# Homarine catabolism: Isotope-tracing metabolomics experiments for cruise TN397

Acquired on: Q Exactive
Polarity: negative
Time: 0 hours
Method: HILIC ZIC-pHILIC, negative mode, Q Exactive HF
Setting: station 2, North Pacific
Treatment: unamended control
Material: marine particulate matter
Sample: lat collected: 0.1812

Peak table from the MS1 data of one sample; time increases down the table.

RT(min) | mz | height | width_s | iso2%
3.36 | 96.019 | 6.1e4 | 34 | -
3.36 | 214.080 | 6.0e4 | 15 | -
3.36 | 152.082 | 5.4e4 | 11 | -
3.36 | 215.010 | 4.4e4 | 5 | -
3.36 | 325.185 | 4.3e4 | 13 | -
3.37 | 82.960 | 7.5e4 | 29 | -
3.39 | 249.970 | 2.1e5 | 353 | -
3.39 | 61.027 | 1.1e5 | 19 | -
3.39 | 61.010 | 6.8e4 | 15 | -
3.39 | 91.039 | 6.0e4 | 74 | -
3.39 | 222.970 | 5.9e4 | 14 | -
3.40 | 210.059 | 1.2e5 | 21 | -
3.40 | 214.080 | 1.0e5 | 29 | -
3.40 | 228.070 | 5.8e4 | 16 | -
3.42 | 122.024 | 3.7e5 | 13 | -
3.42 | 110.975 | 2.6e5 | 14 | -
3.42 | 158.072 | 1.3e5 | 19 | -
3.42 | 211.074 | 7.8e4 | 42 | -
3.42 | 78.918 | 7.2e4 | 19 | -
3.42 | 178.073 | 7.0e4 | 17 | -
3.42 | 158.035 | 6.7e4 | 24 | -
3.42 | 154.061 | 6.4e4 | 24 | -
3.42 | 115.014 | 5.4e4 | 14 | -
3.44 | 473.283 | 4.3e4 | 9 | -
3.45 | 160.972 | 6.6e4 | 8 | -
3.47 | 149.082 | 8.7e4 | 29 | -
3.47 | 170.047 | 5.2e4 | 8 | -
3.47 | 136.948 | 4.2e4 | 15 | -
3.48 | 110.957 | 5.2e4 | 8 | -
3.48 | 77.968 | 4.4e4 | 9 | -
3.50 | 357.062 | 9.2e4 | 24 | -
3.50 | 218.105 | 6.5e4 | 17 | -
3.50 | 241.084 | 5.1e4 | 9 | -
3.50 | 239.113 | 5.0e4 | 31 | -
3.51 | 84.950 | 2.1e5 | 10 | -
3.51 | 178.027 | 1.5e5 | 27 | -
3.51 | 143.071 | 4.1e4 | 9 | -
3.54 | 217.120 | 5.9e4 | 16 | -
3.54 | 80.011 | 4.5e4 | 19 | -
3.56 | 122.035 | 4.7e5 | 16 | -
3.56 | 112.998 | 1.6e5 | 32 | -
3.56 | 117.020 | 1.0e5 | 8 | -
3.56 | 199.062 | 6.3e4 | 12 | -
3.56 | 137.054 | 6.1e4 | 9 | -
3.56 | 157.011 | 5.8e4 | 48 | -
3.56 | 139.062 | 5.6e4 | 13 | -
3.56 | 116.933 | 5.3e4 | 5 | -
3.57 | 311.169 | 5.3e4 | 15 | -
3.59 | 116.928 | 1.8e5 | 41 | -
3.62 | 68.024 | 7.5e4 | 21 | -
3.64 | 102.055 | 1.9e5 | 128 | -
3.64 | 119.048 | 6.4e4 | 17 | -
3.64 | 141.066 | 4.5e4 | 8 | -
3.65 | 155.001 | 8.5e4 | 10 | -
3.65 | 187.098 | 4.1e4 | 8 | -
3.67 | 103.039 | 3.1e5 | 24 | -
3.67 | 87.008 | 2.0e5 | 39 | -
3.67 | 111.008 | 8.1e4 | 27 | -
3.67 | 99.008 | 6.0e4 | 27 | -
3.68 | 243.100 | 5.3e4 | 16 | -
3.68 | 227.046 | 4.4e4 | 21 | -
3.70 | 121.059 | 9.5e4 | 9 | -
3.70 | 61.036 | 8.6e4 | 12 | -
3.71 | 114.935 | 8.6e4 | 24 | -
3.71 | 116.933 | 5.5e4 | 5 | -
3.71 | 126.030 | 4.1e4 | 6 | -
3.73 | 222.970 | 5.1e4 | 13 | -
3.73 | 114.055 | 4.1e4 | 11 | -
3.74 | 207.088 | 4.1e4 | 11 | -
3.76 | 178.062 | 5.9e4 | 28 | -
3.76 | 112.039 | 5.6e4 | 40 | -
3.76 | 154.061 | 5.2e4 | 6 | -
3.76 | 176.057 | 4.8e4 | 10 | -
3.77 | 115.039 | 4.0e5 | 25 | -
3.77 | 214.081 | 6.2e4 | 6 | -
3.77 | 61.009 | 6.0e4 | 6 | -
3.77 | 61.043 | 6.0e4 | 11 | -
3.79 | 131.043 | 5.2e4 | 18 | -
3.80 | 115.006 | 5.2e4 | 17 | -
3.82 | 220.084 | 1.1e5 | 26 | -
3.82 | 110.071 | 7.6e4 | 19 | -
3.82 | 218.105 | 7.0e4 | 16 | -
3.82 | 193.073 | 5.5e4 | 5 | -
3.82 | 83.043 | 5.4e4 | 29 | -
3.82 | 176.094 | 5.3e4 | 5 | -
3.82 | 139.062 | 5.3e4 | 9 | -
3.82 | 178.073 | 4.1e4 | 5 | -
3.83 | 211.074 | 7.4e4 | 37 | -
3.83 | 201.089 | 7.0e4 | 26 | -
3.83 | 189.089 | 4.7e4 | 7 | -
3.85 | 61.002 | 3.4e5 | 4 | -
3.85 | 218.068 | 5.6e4 | 13 | -
3.86 | 134.046 | 1.2e5 | 18 | -
3.86 | 61.036 | 1.1e5 | 18 | -
3.88 | 117.020 | 1.1e5 | 17 | -
3.88 | 150.030 | 9.9e4 | 22 | -
3.88 | 146.055 | 9.4e4 | 23 | -
3.88 | 214.081 | 8.0e4 | 9 | -
3.88 | 228.089 | 7.7e4 | 25 | -
3.88 | 230.105 | 7.7e4 | 14 | -
3.88 | 134.054 | 6.9e4 | 12 | -
3.88 | 151.051 | 6.8e4 | 9 | -
3.88 | 165.041 | 5.6e4 | 6 | -
3.88 | 158.035 | 5.3e4 | 26 | -
3.88 | 116.034 | 4.9e4 | 14 | -
3.88 | 197.083 | 4.4e4 | 11 | -
3.88 | 126.030 | 4.4e4 | 11 | -
3.88 | 164.057 | 4.3e4 | 5 | -
3.89 | 152.038 | 7.0e4 | 5 | -
3.89 | 82.960 | 5.3e4 | 15 | -
3.89 | 241.085 | 5.1e4 | 17 | -
3.89 | 239.113 | 4.5e4 | 30 | -
3.91 | 129.018 | 1.8e5 | 32 | -
3.91 | 211.097 | 1.4e5 | 5 | -
3.91 | 61.027 | 9.9e4 | 47 | -
3.91 | 215.093 | 6.7e4 | 6 | -
3.91 | 199.170 | 6.2e4 | 17 | -
3.91 | 191.057 | 6.0e4 | 31 | -
3.91 | 249.178 | 5.0e4 | 6 | -
3.91 | 249.046 | 4.8e4 | 19 | -
3.93 | 163.076 | 1.1e5 | 7 | -
3.93 | 101.023 | 8.6e4 | 68 | -
3.93 | 171.138 | 7.6e4 | 31 | -
3.93 | 196.063 | 7.5e4 | 41 | -
3.93 | 200.057 | 6.0e4 | 14 | -
3.93 | 243.100 | 5.9e4 | 9 | -
3.93 | 149.054 | 5.7e4 | 5 | -
3.93 | 227.105 | 5.6e4 | 18 | -
3.93 | 311.169 | 5.2e4 | 18 | -
3.94 | 61.043 | 5.2e4 | 19 | -
3.94 | 172.070 | 4.4e4 | 22 | -
3.96 | 172.957 | 1.4e5 | 35 | -
3.97 | 117.019 | 5.2e4 | 11 | -
3.97 | 122.024 | 4.7e4 | 6 | -
3.99 | 238.128 | 6.5e4 | 97 | -
4.00 | 187.108 | 7.7e4 | 54 | -
4.02 | 227.202 | 5.4e4 | 13 | -
4.05 | 61.005 | 1.2e5 | 18 | -
4.05 | 205.072 | 6.3e4 | 7 | -
4.05 | 77.968 | 4.3e4 | 9 | -
4.06 | 115.050 | 7.2e4 | 25 | -
4.06 | 176.082 | 7.2e4 | 10 | -
4.06 | 213.074 | 6.1e4 | 6 | -
4.06 | 126.066 | 5.2e4 | 9 | -
4.06 | 129.030 | 4.9e4 | 15 | -
4.08 | 93.028 | 6.5e4 | 51 | -
4.08 | 176.094 | 4.9e4 | 8 | -
4.09 | 100.003 | 7.7e4 | 22 | -
4.11 | 111.019 | 2.8e5 | 34 | -
4.11 | 110.071 | 6.1e4 | 11 | -
4.11 | 237.089 | 5.5e4 | 14 | -
4.11 | 108.044 | 4.8e4 | 23 | -
4.12 | 214.081 | 7.2e4 | 7 | -
4.12 | 68.024 | 6.4e4 | 8 | -
4.12 | 249.178 | 4.3e4 | 7 | -
4.14 | 96.019 | 5.1e4 | 12 | -
4.15 | 95.975 | 7.6e4 | 53 | -
4.15 | 80.024 | 7.6e4 | 37 | -
4.15 | 123.030 | 6.4e4 | 21 | -
4.15 | 99.008 | 5.7e4 | 11 | -
4.15 | 164.057 | 5.4e4 | 16 | -
4.15 | 116.034 | 5.1e4 | 14 | -
4.15 | 66.017 | 5.0e4 | 10 | -
4.15 | 187.081 | 4.3e4 | 8 | -
4.18 | 149.083 | 6.4e4 | 16 | -
4.21 | 103.029 | 7.3e4 | 5 | -
4.21 | 227.043 | 4.4e4 | 6 | -
4.23 | 122.024 | 5.0e4 | 8 | -
4.23 | 117.091 | 4.2e4 | 10 | -
4.24 | 61.002 | 2.6e5 | 12 | -
4.24 | 188.094 | 1.1e5 | 10 | -
4.24 | 91.039 | 5.1e4 | 15 | -
4.26 | 107.024 | 3.0e5 | 7 | -
4.26 | 76.003 | 1.4e5 | 12 | -
4.26 | 143.035 | 7.9e4 | 97 | -
4.26 | 201.089 | 7.7e4 | 10 | -
4.26 | 126.030 | 7.5e4 | 8 | -
4.26 | 158.035 | 5.3e4 | 12 | -
4.26 | 158.055 | 5.0e4 | 6 | -
4.26 | 88.039 | 4.9e4 | 21 | -
4.26 | 139.062 | 4.5e4 | 13 | -
4.28 | 164.046 | 8.4e4 | 20 | -
4.29 | 61.961 | 2.0e5 | 14 | -
4.34 | 61.998 | 1.7e5 | 43 | -
4.34 | 93.045 | 7.1e4 | 6 | -
4.34 | 222.970 | 5.2e4 | 17 | -
4.35 | 104.024 | 1.7e5 | 22 | -
4.35 | 61.004 | 9.8e4 | 12 | -
4.37 | 62.984 | 2.9e5 | 16 | -
4.38 | 122.024 | 5.1e4 | 7 | -
4.40 | 61.027 | 1.1e5 | 7 | -
4.40 | 273.077 | 1.0e5 | 16 | -
4.40 | 211.946 | 8.1e4 | 7 | -
4.40 | 124.983 | 5.0e4 | 13 | -
4.41 | 201.089 | 7.0e4 | 4 | -
4.41 | 103.039 | 4.1e4 | 13 | -
4.43 | 61.036 | 1.5e5 | 17 | -
4.43 | 213.074 | 9.7e4 | 47 | -
4.44 | 146.965 | 1.8e5 | 20 | -
4.46 | 129.018 | 1.7e5 | 34 | -
